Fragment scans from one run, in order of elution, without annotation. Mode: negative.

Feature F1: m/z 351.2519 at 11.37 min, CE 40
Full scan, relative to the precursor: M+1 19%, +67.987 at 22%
<pre>
351.252 (74)
300.991 (42)
290.990 (4)
283.265 (100)
220.974 (7)
183.788 (4)
146.983 (4)
125.055 (4)
84.103 (3)
81.999 (4)
</pre>

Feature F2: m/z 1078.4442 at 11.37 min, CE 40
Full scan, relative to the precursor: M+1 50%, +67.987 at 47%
<pre>
474.664 (8)
335.093 (7)
311.663 (7)
301.003 (26)
214.074 (100)
214.049 (17)
</pre>

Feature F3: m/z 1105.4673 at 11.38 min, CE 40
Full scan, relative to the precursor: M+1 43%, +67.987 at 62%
<pre>
871.524 (17)
719.413 (18)
710.492 (22)
489.064 (16)
381.021 (18)
306.158 (17)
300.991 (100)
80.105 (17)
</pre>

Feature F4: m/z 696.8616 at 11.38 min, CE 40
<pre>
599.739 (13)
434.243 (12)
416.235 (40)
415.229 (27)
300.986 (35)
280.237 (75)
279.233 (100)
225.270 (10)
221.765 (14)
221.743 (23)
197.939 (13)
152.995 (76)
115.921 (30)
78.958 (92)
</pre>

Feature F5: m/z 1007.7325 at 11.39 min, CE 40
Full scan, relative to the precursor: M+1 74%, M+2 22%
<pre>
1007.736 (63)
710.421 (24)
301.018 (21)
300.977 (77)
279.233 (100)
255.235 (25)
96.076 (13)
</pre>

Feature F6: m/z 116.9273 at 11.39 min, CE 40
<pre>
116.928 (100)
69.359 (11)
62.449 (32)
61.164 (11)
</pre>

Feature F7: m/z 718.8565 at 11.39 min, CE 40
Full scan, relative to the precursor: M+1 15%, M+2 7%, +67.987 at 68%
<pre>
427.147 (63)
404.102 (63)
320.107 (63)
301.010 (89)
300.977 (100)
269.129 (61)
174.956 (86)
169.008 (60)
112.006 (67)
</pre>

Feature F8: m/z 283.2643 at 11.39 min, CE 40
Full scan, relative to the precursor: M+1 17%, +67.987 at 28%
<pre>
283.264 (100)
262.998 (1)
213.942 (9)
213.916 (6)
194.990 (1)
146.962 (1)
89.024 (1)
85.906 (1)
70.998 (1)
</pre>

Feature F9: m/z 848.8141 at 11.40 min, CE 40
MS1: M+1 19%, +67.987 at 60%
<pre>
383.164 (34)
325.956 (33)
301.011 (100)
300.964 (59)
221.763 (43)
221.742 (81)
77.007 (30)
71.028 (29)
</pre>

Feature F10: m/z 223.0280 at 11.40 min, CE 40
<pre>
223.028 (100)
206.997 (4)
202.995 (1)
194.984 (1)
149.009 (8)
93.000 (2)
74.990 (8)
</pre>

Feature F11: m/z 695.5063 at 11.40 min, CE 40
<pre>
433.243 (11)
415.225 (50)
300.980 (18)
279.233 (100)
242.752 (3)
152.995 (50)
145.062 (3)
130.944 (6)
121.001 (3)
115.921 (10)
100.933 (5)
96.969 (3)
78.958 (53)
</pre>

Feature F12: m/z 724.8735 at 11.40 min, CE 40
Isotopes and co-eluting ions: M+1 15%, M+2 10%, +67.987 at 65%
<pre>
710.209 (41)
313.005 (24)
301.017 (44)
300.975 (100)
300.115 (24)
159.048 (21)
112.986 (30)
71.021 (22)
</pre>

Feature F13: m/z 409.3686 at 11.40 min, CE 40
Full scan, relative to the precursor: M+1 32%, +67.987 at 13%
<pre>
409.372 (100)
365.345 (10)
363.363 (32)
341.110 (5)
301.003 (18)
278.917 (9)
272.962 (10)
214.067 (73)
158.980 (15)
158.966 (4)
152.995 (27)
148.959 (4)
130.983 (10)
116.928 (9)
78.958 (15)
</pre>

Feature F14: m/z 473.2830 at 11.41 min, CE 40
<pre>
473.289 (100)
425.108 (7)
411.331 (16)
326.169 (8)
300.999 (46)
281.824 (7)
205.162 (15)
200.883 (21)
132.980 (13)
123.045 (31)
102.930 (7)
81.034 (12)
68.081 (7)
</pre>

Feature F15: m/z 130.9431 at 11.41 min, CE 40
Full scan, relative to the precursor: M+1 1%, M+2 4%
<pre>
128.359 (78)
121.898 (78)
102.211 (74)
91.670 (79)
88.345 (85)
86.011 (80)
72.073 (85)
62.411 (100)
60.224 (72)
53.382 (80)
50.831 (77)
</pre>

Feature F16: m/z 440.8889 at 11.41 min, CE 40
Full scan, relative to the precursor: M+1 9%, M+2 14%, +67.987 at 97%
<pre>
304.914 (90)
304.857 (3)
300.995 (3)
248.926 (2)
236.952 (2)
215.108 (10)
174.955 (100)
174.931 (2)
160.978 (2)
146.960 (66)
118.965 (6)
</pre>

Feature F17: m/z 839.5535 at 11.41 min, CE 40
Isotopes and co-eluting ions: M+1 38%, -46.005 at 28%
<pre>
709.782 (31)
452.358 (18)
341.081 (17)
300.979 (100)
295.236 (17)
83.980 (15)
</pre>

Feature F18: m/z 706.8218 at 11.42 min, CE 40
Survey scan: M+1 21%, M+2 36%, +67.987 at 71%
<pre>
311.994 (10)
300.988 (36)
215.017 (24)
214.992 (100)
149.863 (10)
57.051 (8)
56.976 (8)
</pre>

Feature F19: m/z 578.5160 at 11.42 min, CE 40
<pre>
578.524 (100)
563.419 (11)
322.279 (14)
306.922 (32)
305.919 (57)
304.914 (56)
301.015 (25)
300.972 (46)
279.236 (19)
267.235 (19)
238.933 (11)
175.959 (44)
174.955 (95)
147.965 (14)
146.960 (55)
112.985 (9)
102.957 (16)
86.091 (9)
</pre>

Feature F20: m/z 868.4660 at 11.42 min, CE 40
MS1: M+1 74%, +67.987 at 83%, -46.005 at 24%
<pre>
666.589 (16)
419.957 (11)
301.002 (42)
262.272 (11)
214.256 (63)
214.229 (100)
</pre>

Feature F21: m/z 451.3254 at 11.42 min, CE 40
<pre>
451.325 (100)
337.190 (14)
334.772 (5)
323.176 (12)
313.674 (4)
304.705 (5)
301.009 (19)
300.968 (12)
246.940 (13)
178.948 (36)
171.091 (5)
150.955 (17)
120.067 (4)
110.975 (21)
</pre>

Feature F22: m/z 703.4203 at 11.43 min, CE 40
<pre>
626.900 (17)
537.642 (16)
500.201 (16)
450.055 (15)
300.994 (100)
78.959 (52)
</pre>

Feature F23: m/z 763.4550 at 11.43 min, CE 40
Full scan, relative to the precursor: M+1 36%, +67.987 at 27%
<pre>
722.987 (27)
680.104 (20)
542.322 (22)
486.425 (25)
347.370 (20)
325.331 (21)
300.988 (100)
279.234 (27)
184.195 (20)
181.016 (22)
121.084 (20)
</pre>

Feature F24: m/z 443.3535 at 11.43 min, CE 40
<pre>
443.354 (100)
320.315 (4)
306.917 (26)
304.917 (8)
300.988 (8)
250.093 (4)
238.935 (13)
221.741 (8)
214.265 (8)
176.962 (10)
174.956 (32)
170.946 (4)
146.960 (17)
123.044 (63)
112.985 (10)
111.912 (4)
102.956 (30)
81.033 (23)
</pre>

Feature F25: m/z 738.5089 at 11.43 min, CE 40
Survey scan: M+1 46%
<pre>
738.508 (46)
458.277 (3)
366.948 (2)
279.233 (100)
220.955 (4)
220.931 (6)
181.146 (2)
152.995 (47)
96.969 (4)
82.056 (3)
79.022 (2)
78.958 (45)
74.991 (2)
</pre>

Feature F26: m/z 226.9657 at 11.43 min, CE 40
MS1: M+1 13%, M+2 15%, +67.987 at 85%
<pre>
178.992 (2)
162.999 (2)
158.978 (100)
144.998 (2)
142.991 (1)
130.983 (79)
114.988 (17)
102.988 (13)
86.993 (8)
70.998 (4)
</pre>

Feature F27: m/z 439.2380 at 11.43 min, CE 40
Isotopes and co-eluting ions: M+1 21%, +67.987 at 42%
<pre>
439.238 (100)
411.242 (3)
409.226 (9)
407.212 (3)
391.216 (3)
309.281 (5)
308.908 (5)
300.992 (7)
234.911 (3)
178.948 (3)
174.956 (12)
166.923 (10)
160.976 (7)
146.960 (12)
138.929 (3)
118.965 (9)
110.975 (4)
90.970 (3)
</pre>

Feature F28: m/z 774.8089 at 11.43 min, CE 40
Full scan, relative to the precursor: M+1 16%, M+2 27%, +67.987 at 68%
<pre>
300.997 (29)
269.069 (9)
215.949 (100)
136.112 (10)
81.007 (9)
</pre>

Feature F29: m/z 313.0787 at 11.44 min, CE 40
<pre>
301.007 (8)
300.967 (7)
272.999 (7)
264.991 (7)
214.751 (38)
183.141 (5)
182.948 (13)
176.962 (39)
174.955 (46)
154.951 (6)
148.967 (14)
146.960 (28)
130.944 (8)
118.966 (8)
115.920 (9)
93.001 (8)
91.021 (100)
74.990 (21)
</pre>

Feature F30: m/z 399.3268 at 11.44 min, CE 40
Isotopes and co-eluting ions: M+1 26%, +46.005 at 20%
<pre>
399.327 (100)
336.944 (3)
330.985 (8)
301.001 (4)
276.959 (3)
262.994 (6)
262.941 (12)
250.038 (3)
244.987 (6)
221.747 (7)
214.805 (3)
214.768 (4)
194.925 (5)
148.919 (5)
141.957 (3)
132.980 (4)
104.984 (3)
92.928 (6)
</pre>

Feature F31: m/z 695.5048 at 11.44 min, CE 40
<pre>
433.236 (12)
432.652 (3)
415.227 (43)
373.820 (3)
320.053 (3)
301.004 (18)
300.962 (6)
279.233 (100)
152.995 (44)
137.088 (3)
130.944 (3)
115.920 (4)
96.969 (4)
78.958 (51)
54.977 (2)
54.961 (3)
</pre>

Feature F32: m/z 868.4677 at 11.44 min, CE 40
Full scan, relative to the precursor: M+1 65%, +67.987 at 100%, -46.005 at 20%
<pre>
300.995 (56)
214.803 (94)
214.777 (100)
67.584 (13)
62.419 (28)
</pre>

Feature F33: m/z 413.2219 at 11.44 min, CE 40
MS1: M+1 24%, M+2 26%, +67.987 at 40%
<pre>
413.223 (100)
383.216 (12)
381.202 (8)
300.991 (15)
211.776 (5)
160.978 (10)
146.961 (9)
136.015 (5)
118.966 (6)
117.146 (5)
99.894 (5)
91.092 (4)
</pre>

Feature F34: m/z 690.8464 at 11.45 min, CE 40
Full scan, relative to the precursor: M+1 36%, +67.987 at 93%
<pre>
588.692 (10)
300.993 (100)
233.282 (13)
222.151 (11)
154.827 (11)
98.108 (10)
</pre>

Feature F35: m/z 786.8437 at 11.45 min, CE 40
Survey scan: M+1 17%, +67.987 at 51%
<pre>
683.980 (59)
654.143 (54)
301.000 (100)
131.880 (47)
61.923 (48)
</pre>

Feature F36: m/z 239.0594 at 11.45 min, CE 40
<pre>
239.063 (3)
223.028 (100)
222.993 (3)
218.989 (1)
206.999 (2)
190.994 (1)
149.010 (2)
112.985 (1)
102.956 (14)
93.001 (1)
91.021 (7)
74.990 (6)
</pre>

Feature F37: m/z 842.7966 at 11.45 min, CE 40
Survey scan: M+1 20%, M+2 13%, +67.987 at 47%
<pre>
764.792 (30)
710.546 (63)
301.012 (68)
300.971 (100)
136.015 (30)
128.838 (33)
79.105 (28)
</pre>

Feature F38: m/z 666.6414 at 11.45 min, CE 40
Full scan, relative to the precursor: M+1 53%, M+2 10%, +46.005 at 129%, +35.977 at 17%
<pre>
666.641 (100)
422.408 (8)
410.405 (13)
408.388 (12)
390.058 (7)
367.365 (24)
366.378 (9)
364.977 (6)
300.980 (13)
267.235 (13)
255.236 (7)
240.934 (6)
225.897 (6)
220.961 (6)
216.942 (52)
180.989 (6)
</pre>

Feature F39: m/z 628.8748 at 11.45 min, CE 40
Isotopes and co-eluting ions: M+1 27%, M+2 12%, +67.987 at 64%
<pre>
323.286 (36)
318.955 (31)
301.010 (95)
300.969 (100)
270.108 (37)
266.005 (35)
177.008 (36)
174.957 (35)
</pre>

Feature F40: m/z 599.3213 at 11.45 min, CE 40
<pre>
599.321 (100)
580.133 (11)
526.385 (8)
431.867 (8)
300.994 (38)
283.266 (45)
241.013 (20)
152.995 (40)
78.958 (21)
</pre>

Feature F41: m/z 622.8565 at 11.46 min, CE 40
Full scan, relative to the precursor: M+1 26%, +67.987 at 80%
<pre>
300.992 (100)
274.766 (31)
221.746 (51)
158.830 (25)
116.990 (25)
101.133 (30)
92.066 (27)
</pre>

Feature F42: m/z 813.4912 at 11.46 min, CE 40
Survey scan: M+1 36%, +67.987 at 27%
<pre>
526.892 (6)
471.009 (6)
301.011 (16)
279.235 (11)
213.833 (100)
114.029 (6)
</pre>

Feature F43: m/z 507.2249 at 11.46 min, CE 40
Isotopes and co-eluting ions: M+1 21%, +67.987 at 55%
<pre>
439.237 (64)
438.865 (12)
370.890 (8)
320.948 (8)
308.912 (17)
304.918 (17)
302.903 (7)
301.000 (26)
279.237 (11)
240.937 (10)
213.867 (100)
178.950 (11)
174.955 (81)
166.926 (19)
150.955 (9)
146.960 (48)
118.966 (13)
110.976 (17)
</pre>

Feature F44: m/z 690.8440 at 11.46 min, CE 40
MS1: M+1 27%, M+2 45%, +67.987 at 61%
<pre>
301.012 (100)
300.968 (76)
209.923 (35)
142.046 (27)
98.870 (25)
76.044 (29)
</pre>

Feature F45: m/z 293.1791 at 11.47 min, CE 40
<pre>
293.180 (100)
273.000 (15)
252.992 (10)
236.108 (6)
221.157 (9)
212.870 (4)
204.991 (5)
178.993 (5)
178.948 (24)
158.980 (14)
157.013 (12)
156.999 (10)
150.955 (18)
130.983 (8)
110.975 (10)
96.959 (72)
92.111 (5)
89.023 (24)
</pre>

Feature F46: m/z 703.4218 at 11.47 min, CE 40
<pre>
300.992 (100)
255.235 (64)
221.758 (41)
180.986 (27)
152.996 (30)
78.959 (92)
</pre>

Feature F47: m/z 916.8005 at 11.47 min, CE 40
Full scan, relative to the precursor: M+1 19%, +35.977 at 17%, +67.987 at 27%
<pre>
301.005 (39)
300.969 (29)
269.932 (18)
216.182 (66)
216.155 (100)
87.076 (17)
78.904 (16)
</pre>

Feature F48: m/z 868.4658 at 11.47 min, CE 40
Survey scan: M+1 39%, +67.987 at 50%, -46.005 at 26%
<pre>
844.532 (27)
710.483 (43)
649.994 (27)
470.307 (29)
406.973 (31)
301.010 (100)
300.968 (72)
155.188 (27)
</pre>

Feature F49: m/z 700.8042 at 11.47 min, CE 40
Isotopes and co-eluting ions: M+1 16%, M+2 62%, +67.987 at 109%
<pre>
526.193 (16)
492.942 (14)
400.892 (15)
311.868 (16)
304.920 (19)
300.988 (42)
281.915 (15)
217.032 (100)
174.958 (19)
</pre>

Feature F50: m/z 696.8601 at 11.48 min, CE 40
<pre>
688.477 (13)
645.865 (13)
434.246 (13)
416.235 (46)
415.225 (19)
300.999 (72)
280.237 (69)
279.233 (100)
187.845 (12)
152.995 (74)
101.054 (11)
78.958 (97)
</pre>

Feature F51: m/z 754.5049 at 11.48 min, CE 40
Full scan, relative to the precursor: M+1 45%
<pre>
710.669 (26)
706.583 (30)
489.491 (34)
445.758 (25)
367.411 (33)
339.093 (25)
336.256 (25)
301.039 (34)
300.982 (100)
279.236 (45)
221.748 (57)
152.997 (33)
96.992 (25)
69.924 (22)
</pre>

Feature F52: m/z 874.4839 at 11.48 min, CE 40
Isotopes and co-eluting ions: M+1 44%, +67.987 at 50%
<pre>
754.675 (18)
711.146 (36)
533.166 (18)
300.984 (100)
293.996 (20)
96.952 (18)
</pre>

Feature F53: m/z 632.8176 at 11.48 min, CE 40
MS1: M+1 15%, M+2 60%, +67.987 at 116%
<pre>
589.081 (14)
557.742 (13)
300.991 (100)
174.956 (29)
146.961 (16)
112.028 (14)
</pre>

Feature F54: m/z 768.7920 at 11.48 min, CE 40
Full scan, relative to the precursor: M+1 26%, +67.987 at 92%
<pre>
732.168 (13)
710.238 (21)
308.682 (12)
300.989 (100)
279.237 (14)
247.975 (12)
71.054 (13)
</pre>

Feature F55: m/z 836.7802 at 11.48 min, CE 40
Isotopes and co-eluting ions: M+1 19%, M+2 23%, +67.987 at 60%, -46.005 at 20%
<pre>
732.685 (16)
710.611 (19)
300.989 (100)
151.159 (15)
131.824 (15)
78.958 (24)
</pre>

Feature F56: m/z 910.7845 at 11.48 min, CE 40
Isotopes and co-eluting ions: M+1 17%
<pre>
812.551 (22)
711.080 (22)
329.782 (22)
301.018 (34)
300.975 (100)
183.063 (23)
114.907 (22)
</pre>

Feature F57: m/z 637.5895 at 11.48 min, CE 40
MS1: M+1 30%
<pre>
300.990 (100)
195.112 (15)
174.491 (16)
173.245 (18)
154.778 (16)
142.452 (16)
124.520 (17)
108.311 (15)
107.836 (18)
102.171 (18)
94.298 (16)
62.475 (35)
62.472 (19)
54.607 (14)
</pre>

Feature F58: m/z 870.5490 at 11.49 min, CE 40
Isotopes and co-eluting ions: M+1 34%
<pre>
305.081 (26)
301.040 (25)
300.987 (100)
221.745 (50)
197.812 (23)
158.036 (24)
134.871 (24)
94.940 (24)
</pre>

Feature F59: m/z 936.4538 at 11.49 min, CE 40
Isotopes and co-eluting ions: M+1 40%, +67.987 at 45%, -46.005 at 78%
<pre>
852.898 (10)
381.604 (11)
300.993 (43)
214.543 (100)
214.516 (39)
207.893 (11)
144.203 (9)
80.350 (9)
79.312 (10)
68.589 (9)
</pre>

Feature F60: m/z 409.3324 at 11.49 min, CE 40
<pre>
409.337 (58)
365.342 (61)
301.005 (15)
278.915 (100)
272.962 (9)
250.923 (18)
222.927 (19)
216.261 (20)
216.235 (40)
174.958 (27)
164.929 (16)
158.980 (14)
152.997 (28)
148.956 (56)
146.962 (17)
130.984 (11)
120.961 (35)
78.959 (18)
</pre>

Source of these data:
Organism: Triticum aestivum
Mass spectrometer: Thermo Q Exactive HF-X Orbitrap
Run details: material: grain; strain: Zhoumai 22; extract: 80% methanol; method: negative polarity, C18; cultivar: ZM22; chromatography: Reversed phase; Thermo Hypersil GOLD C18 (100 x 2.1mm, 1.9um)
Study: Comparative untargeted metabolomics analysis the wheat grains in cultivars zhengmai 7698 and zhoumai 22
